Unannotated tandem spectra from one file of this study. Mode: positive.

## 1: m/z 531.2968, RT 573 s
Strong (> 10 %): 130.161 130.163 130.164 175.081 119.088 163.088 487.145 491.090 437.127 371.164. Weak (≤ 10 %): 515.386 131.167 456.176 128.146 149.026 473.128 494.058 512.338 279.233 440.202 228.203 349.186.

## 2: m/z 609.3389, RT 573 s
Strong (> 10 %): 609.342 609.339 609.346. Weak (≤ 10 %): 133.089 178.134 228.148 99.044 602.395 267.177 607.390.

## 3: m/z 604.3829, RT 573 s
Strong (> 10 %): 177.132 604.387 163.078 263.168 207.105 121.068 475.238 475.231 531.296 531.307. Weak (≤ 10 %): 476.237 208.110 532.305 264.173 178.132 121.076 219.140 359.254 133.092 164.081 220.142.

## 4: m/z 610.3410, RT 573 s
Strong (> 10 %): 610.345 610.349 335.720 266.163 169.117 449.296 133.089 133.087 450.509 102.068 372.239 376.253 395.756 124.082 334.722 407.942 610.341 500.305 392.258 260.156 277.185 288.860.

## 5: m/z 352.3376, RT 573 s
Strong (> 10 %): 99.063 97.102 99.065 97.110 99.062 331.302 312.325 133.105 143.127 185.173 329.323 175.154 311.318 312.322 329.332 312.319 129.112. Weak (≤ 10 %): 333.172 213.201.

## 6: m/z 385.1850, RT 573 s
Strong (> 10 %): 385.186 385.183 385.180 130.053 125.026 385.189 341.215 341.011.

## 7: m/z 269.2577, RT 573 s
Strong (> 10 %): 186.226 186.222 186.224 102.128 100.114 187.224 186.219 184.206 187.226 98.106.

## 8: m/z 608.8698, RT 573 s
Strong (> 10 %): 105.072 105.074 110.036 468.664 105.070 421.727 504.815 603.036 577.039 477.276 453.284 604.682 143.108 600.868 580.948 602.384 513.325 553.862 602.419 221.142 121.066 461.273.

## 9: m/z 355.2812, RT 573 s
Strong (> 10 %): 355.284 355.281 95.017 133.063 101.060 95.088 219.210 355.278 339.306 319.267 313.340 107.085 108.046. Weak (≤ 10 %): 193.118.

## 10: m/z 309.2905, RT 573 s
Strong (> 10 %): 309.291 309.294 168.177 107.087 309.288 112.114 95.084 112.111 274.264 95.088 114.096 135.120 264.245 95.085 123.116 96.091 157.163. Weak (≤ 10 %): 239.216 270.192 121.101 227.204.

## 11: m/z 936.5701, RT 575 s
Strong (> 10 %): 936.579 105.072 226.135 936.584 225.131 936.564 177.115 910.960 105.070 117.093 936.574 133.089 105.069 919.551 802.198 450.261 105.077 881.483 936.569 893.285 839.887. Weak (≤ 10 %): 158.150.

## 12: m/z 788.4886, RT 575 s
Strong (> 10 %): 788.485 788.480 121.066 105.072 103.060 131.087 133.087 530.316 118.051 546.032 431.282 731.157 109.076 593.057 105.070 513.845 575.373 177.115 97.099 215.086 442.931 168.109.

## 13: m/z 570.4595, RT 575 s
Strong (> 10 %): 133.089 371.231 570.456 570.464 553.431 570.460 487.410 525.400 473.194 373.231 467.248 307.094 372.242 483.253 423.240 478.253 371.246 528.229 554.439 554.495 535.390 568.352.

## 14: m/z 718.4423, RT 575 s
Strong (> 10 %): 716.439 133.089 716.443 109.080 133.087 102.069 109.076 105.074 582.716 343.894 716.435 102.068 659.334 528.320 716.448 129.092 366.242 416.283 113.060 117.091 367.920 656.444.

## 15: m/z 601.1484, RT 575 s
Strong (> 10 %): 133.089 283.149 410.855 298.201 475.024 309.183 596.989 356.220 240.175 177.115 502.828 177.110 345.241 262.179 117.094 292.187 340.883 109.078 372.224 503.548 584.358 419.277.

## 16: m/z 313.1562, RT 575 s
Strong (> 10 %): 177.127 313.155 118.080 227.111 252.026 118.078 145.020 100.995 133.069 204.094 146.076 207.058 147.084 147.082 129.072 177.129 100.993 313.158 177.132 189.046 161.098 119.004.

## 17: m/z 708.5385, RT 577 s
Strong (> 10 %): 708.547 708.534 708.539 95.087 162.079 708.530 383.185 708.543 383.182 151.152 673.387 162.081 123.119 121.104 270.322 253.255 180.090 386.188 163.153 144.068 379.251. Weak (≤ 10 %): 121.876.

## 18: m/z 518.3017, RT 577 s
Strong (> 10 %): 321.176 103.022 321.173 103.023 321.178 233.123 483.271 189.099 147.067 306.167 393.229 140.925 147.050 353.166 265.114 234.125 383.126 518.303 237.099 191.073 103.025 146.070.

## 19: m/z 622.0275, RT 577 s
Strong (> 10 %): 622.031 622.035 622.023 622.027 151.074. Weak (≤ 10 %): 560.281 133.091 522.539 123.996 586.725 180.899 529.756 581.355 125.992.

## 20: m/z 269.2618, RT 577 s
Strong (> 10 %): 186.228 186.222 184.209 102.127 219.212 137.135 186.224 100.114.

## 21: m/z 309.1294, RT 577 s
Strong (> 10 %): 309.133 309.130 179.040 193.125 290.218 186.832 227.857 243.993 101.058.

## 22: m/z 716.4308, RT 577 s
Strong (> 10 %): 133.087 105.070 716.439 124.082 102.069 394.214 716.435 401.473 391.923 131.089 337.222 103.078 105.074 300.202 355.222 105.069 707.664 321.720 453.799 147.082 483.569 102.071.

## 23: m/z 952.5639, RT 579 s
Strong (> 10 %): 133.089 105.070 952.577 105.072 133.087 952.572 105.075 105.074 131.087 147.082 177.117 135.085 952.567 103.066 177.138 447.309 131.089 131.071 209.121 225.129 330.196. Weak (≤ 10 %): 133.918.

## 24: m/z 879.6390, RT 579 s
Strong (> 10 %): 133.087 879.645 636.380 848.270.

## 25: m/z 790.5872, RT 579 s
Strong (> 10 %): 790.589 790.585 133.087 790.594 133.085 177.117 117.091 790.581 133.089 133.083 102.069 135.093 177.113 673.342 134.093 131.073 133.080. Weak (≤ 10 %): 591.362 485.305 592.361 591.354.

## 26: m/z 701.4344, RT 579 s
Strong (> 10 %): 133.089 133.087 131.089 109.075 552.201 676.741 368.917 121.066 469.060 398.010 383.015 387.273 310.950 109.078 102.066 524.654 515.013 105.072 413.926 436.935 226.150 282.188.

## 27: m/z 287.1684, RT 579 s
Strong (> 10 %): 272.143 272.149 103.057 272.146 103.055 272.151 118.064 159.123 180.082 165.072 118.066 134.099 272.157 179.084 287.171 272.141 273.148 273.153. Weak (≤ 10 %): 196.112 271.971 116.050.

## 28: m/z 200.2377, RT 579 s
Strong (> 10 %): 200.238 200.241. Weak (≤ 10 %): 116.144 116.147 114.128 117.147 116.142 116.091 108.044.

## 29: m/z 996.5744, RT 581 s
Strong (> 10 %): 133.089 105.072 105.070 133.087 131.087 177.117 131.089 209.112 149.098 133.096 106.075 105.074 105.078. Weak (≤ 10 %): 955.237.

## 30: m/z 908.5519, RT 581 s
Strong (> 10 %): 105.072 908.558 105.070 908.553 908.563 908.548 908.544 133.087 133.091 105.074 133.089 908.539 133.085 133.102 131.089 177.113. Weak (≤ 10 %): 131.082 121.066 103.055 180.969 121.068 177.119.

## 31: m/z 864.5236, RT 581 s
Strong (> 10 %): 105.072 105.070 864.530 864.525 864.534 133.089 864.521 105.074 133.087 106.074 105.069 117.093 177.113 743.447. Weak (≤ 10 %): 177.110 225.131 178.119 353.214 121.068 106.075 148.127 177.117.

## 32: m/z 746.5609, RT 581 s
Strong (> 10 %): 746.569 746.561 133.089 177.117. Weak (≤ 10 %): 134.090 133.092 547.340 547.329 549.338 221.142 117.094 729.535 503.310.

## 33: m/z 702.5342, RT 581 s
Strong (> 10 %): 702.540 133.089 503.303. Weak (≤ 10 %): 503.314 134.090 178.117 309.188 177.119 459.289 131.073 504.314 503.278 117.091 372.230 179.120 685.518 221.142.

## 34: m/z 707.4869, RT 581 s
Strong (> 10 %): 707.492 707.496 707.487 707.483 707.479 548.035. Weak (≤ 10 %): 173.081 672.477 705.547 705.538 628.515.

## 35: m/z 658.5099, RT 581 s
Strong (> 10 %): 658.511 459.283 133.087. Weak (≤ 10 %): 134.092 641.481 177.115 642.486 131.073 460.289 460.282 265.168 441.266 459.333 221.140 416.263 641.493 183.958 117.091 163.119 178.121 103.039 309.197.

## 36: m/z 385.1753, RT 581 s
Strong (> 10 %): 385.180 385.176 105.072 102.092 279.251 223.061 210.153. Weak (≤ 10 %): 288.925.

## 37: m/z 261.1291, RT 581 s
Strong (> 10 %): 261.131 114.919 157.897 105.072 97.079 228.126 124.008 244.097 201.892.

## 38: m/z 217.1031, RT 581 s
Strong (> 10 %): 217.107 116.975 217.105 172.035 98.020 101.007 156.074 126.916.

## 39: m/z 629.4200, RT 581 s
Strong (> 10 %): 103.076 117.091 387.917 439.777 323.886 441.300 332.707 313.706 435.074 133.087 102.068 222.158 102.069 552.309 434.784 459.970 131.091 374.236 417.945 330.213 404.054 458.298.

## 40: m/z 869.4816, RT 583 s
Strong (> 10 %): 869.490 869.476 492.818 116.084 850.527 772.798 746.496.

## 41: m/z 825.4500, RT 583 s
Strong (> 10 %): 825.459 825.450 825.445 825.454 105.072 133.087 823.018 823.503 106.075 118.049 607.339 133.089 117.093 132.048 825.441 806.487 135.093 679.944 458.917 663.459. Weak (≤ 10 %): 823.512.

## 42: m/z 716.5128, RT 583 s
Strong (> 10 %): 716.515 103.041 716.519 103.042 103.039 716.511 133.087 103.044 129.094 103.075 133.096 345.743 517.271 562.011 99.047 104.044. Weak (≤ 10 %): 164.105 714.516 116.072 517.286 175.101 133.089.

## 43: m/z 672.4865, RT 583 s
Strong (> 10 %): 103.041 672.493 672.485 672.489 103.039 473.262 103.042 133.087. Weak (≤ 10 %): 121.087 131.071 103.076 427.258 99.117 473.269 474.267 133.085 177.115 427.255 443.230 133.091 119.074 104.044.

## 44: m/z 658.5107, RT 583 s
Strong (> 10 %): 658.515 133.087 459.286 459.279. Weak (≤ 10 %): 460.289 134.093 397.250 221.144 353.220 175.095 177.113 641.485 461.283 115.077 609.307 460.988 642.498.

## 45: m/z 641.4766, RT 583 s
Strong (> 10 %): 459.283 459.286 641.477 460.286 283.181 316.300 221.144 567.305 459.276 177.115 309.191 133.089. Weak (≤ 10 %): 543.019 627.470 265.163 100.072 417.257 461.232.

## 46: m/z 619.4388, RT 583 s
Strong (> 10 %): 619.440 619.444 619.436 619.432. Weak (≤ 10 %): 526.056 417.270 418.268 617.495 264.171 577.039 601.345 194.020 529.280 578.056 585.336 475.286 617.503 231.129 445.109.

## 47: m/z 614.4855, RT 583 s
Strong (> 10 %): 614.483 614.491 614.479 614.487 415.258 415.255 133.087 133.089 597.457. Weak (≤ 10 %): 415.251 415.248 598.469 221.140 177.108 133.094 133.085 415.245 417.257 117.094 416.257 135.094 417.270.

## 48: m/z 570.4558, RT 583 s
Strong (> 10 %): 371.228 105.070 105.072 105.069 131.053 283.213 471.034 553.431 415.258 371.231 117.071 372.230 553.435 570.452. Weak (≤ 10 %): 528.081.

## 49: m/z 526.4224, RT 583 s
Strong (> 10 %): 105.070 105.072 301.150 425.209 510.269 307.174 509.405 487.232 327.208 133.087 371.225 511.379 239.091 301.147 511.387 510.411 113.065 385.176 473.121 303.152 472.122 526.430.

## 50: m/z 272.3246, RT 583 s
Strong (> 10 %): 272.326 187.228 103.131.

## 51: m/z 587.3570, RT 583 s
Strong (> 10 %): 263.168 263.165 177.127 177.132 263.170 207.108 208.107 207.105 207.103 121.068 263.173 177.129 263.162 264.173 475.238 178.134 178.132 475.231 207.101 163.076 264.168. Weak (≤ 10 %): 121.066.

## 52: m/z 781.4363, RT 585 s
Strong (> 10 %): 781.427 781.441 781.432 101.061 321.215 781.445 105.072 626.406 106.075 145.088 177.115 103.076 779.419 751.959 781.436 657.396 171.066 101.066 620.345 570.335 779.467. Weak (≤ 10 %): 486.318.

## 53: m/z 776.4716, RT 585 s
Strong (> 10 %): 776.475 105.070 105.072 776.470 776.479 759.448 105.077 105.074 131.086 133.089 106.072. Weak (≤ 10 %): 105.065 496.076 106.074 173.116 191.105 103.073 133.087 131.087 243.152 251.149 106.075.

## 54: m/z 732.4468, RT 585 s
Strong (> 10 %): 105.070 105.072 732.444 732.448 105.069 732.453 732.457 133.087 133.089 106.074. Weak (≤ 10 %): 715.416 732.440 106.075 715.420 715.412 611.365 102.071 716.422 133.081 668.696 392.862 133.083.

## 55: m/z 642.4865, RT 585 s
Strong (> 10 %): 459.289 459.286 459.279 460.289 451.211 175.097 133.085 309.191 459.283 459.299 461.293 460.286 266.175 460.292 371.234 469.310 195.069. Weak (≤ 10 %): 610.880 461.290 537.000.

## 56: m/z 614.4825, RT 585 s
Strong (> 10 %): 614.487 415.255 133.089. Weak (≤ 10 %): 416.260 416.250 177.117 598.450 134.093 371.170 221.137 418.261 177.110 417.257 131.076 328.206 398.249.

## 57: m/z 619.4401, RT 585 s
Strong (> 10 %): 619.444 619.440. Weak (≤ 10 %): 585.325 133.089 176.102 416.257 602.341 161.060 417.260 617.495 134.092 401.153 579.026.

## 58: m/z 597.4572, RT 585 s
Strong (> 10 %): 415.258 415.261 415.255 177.117 415.251 416.257 353.217 449.216 133.087 508.364 310.195 415.264 266.175 265.166 416.250 416.263 579.463. Weak (≤ 10 %): 177.115 492.005 133.089 221.140 354.221.

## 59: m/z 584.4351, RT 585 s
Strong (> 10 %): 584.442 584.434 385.207 133.087 584.438 103.038 385.214 103.039 385.211 103.042 103.041 584.430 147.067 385.204 235.122 584.426 131.073 386.213 133.089 386.219 104.043. Weak (≤ 10 %): 340.209.

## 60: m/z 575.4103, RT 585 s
Strong (> 10 %): 575.415 575.411 575.419 575.404. Weak (≤ 10 %): 211.137 120.082 493.387 149.100 557.420 373.237 533.067 377.327 427.317 136.094 573.476 560.232 569.053.

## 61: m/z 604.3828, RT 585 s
Strong (> 10 %): 604.387 177.132 263.165 121.068 207.103 163.082 163.074 178.134 475.238 476.241 531.299. Weak (≤ 10 %): 213.144 475.227 587.353 588.360 121.057 531.307 179.131 254.176 219.142 477.238 264.173.

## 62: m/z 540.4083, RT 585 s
Strong (> 10 %): 540.411 341.186 103.039 341.180 540.415 341.183 103.041 540.408 342.188 148.071 295.179 103.042 177.113 343.183 495.393 524.394 133.087 324.173 207.126 342.185 523.388 450.258.

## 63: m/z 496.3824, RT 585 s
Strong (> 10 %): 297.159 195.124 298.163 103.039 103.041 101.066 253.134 297.156 461.293 398.186 191.092 496.382 353.232 168.152. Weak (≤ 10 %): 461.279.

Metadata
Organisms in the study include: Penicillium atramentosum, Vibrio cholerae O1 biovar El Tor
MS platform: timsTOF fleX
Study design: Raw timsTOF fleX data were converted to open formats (mzML, imzML) with the TIMSCONVERT workflow to preserve ion mobility data. Samples include extracts from Penicillium atramentosum and Vibrio cholerae, alongside a methanol solvent control.
Preparation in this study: LC-TIMS-MS/MS and MALDI-TIMS-qTOF imaging on a timsTOF fleX; samples at 1 mg/mL in methanol.
Method: timsTOF fleX
Dataset: TIMSCONVERT Raw Data LC-TIMS-MS/MS MALDI-TIMS-qTOF-DD MAALDI-TIMS-qTOF-IMS
Tags: timsconvert, penicillium, vibrio cholerae
MassIVE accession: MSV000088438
